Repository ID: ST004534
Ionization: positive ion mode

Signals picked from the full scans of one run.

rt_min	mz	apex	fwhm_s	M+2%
1.01	590.483	6.0e5	10	-
1.01	561.375	3.6e5	10	-
1.01	554.905	2.5e5	10	-
1.01	557.437	1.9e5	10	-
1.01	553.574	1.8e5	10	-
1.01	584.296	1.5e5	10	-
1.01	572.476	1.4e5	10	-
1.10	621.635	1.6e5	9	-
1.12	649.463	2.9e5	9	-
1.12	615.887	2.6e5	9	-
1.12	617.887	1.6e5	9	-
1.12	616.839	1.5e5	9	-
1.17	642.871	2.7e5	9	28
1.17	637.830	1.7e5	9	-
1.17	638.884	1.3e5	9	86
1.18	614.840	2.0e5	9	-
1.23	691.544	2.9e5	9	-
1.23	674.290	2.6e5	9	-
1.23	684.612	2.2e5	9	-
1.24	693.561	1.6e5	9	-
1.24	650.874	1.6e5	9	-
1.24	695.719	1.4e5	9	-
1.25	657.583	1.9e5	9	-
1.26	663.628	6.1e5	9	-
1.26	669.442	1.9e5	9	-
1.26	681.481	1.8e5	9	-
1.26	650.615	1.5e5	9	-
1.26	669.651	1.3e5	9	-
1.28	699.407	4.3e5	9	-
1.28	670.562	3.2e5	9	-
1.28	697.365	2.4e5	9	-
1.29	683.433	3.2e5	9	-
1.29	666.429	1.5e5	9	-
1.30	699.569	1.8e5	9	-
1.31	687.547	1.8e6	9	-
1.31	666.686	1.3e6	9	-
1.31	684.202	7.7e5	9	54
1.31	677.643	4.1e5	9	-
1.31	650.835	3.2e5	9	32
1.31	667.489	3.1e5	9	-
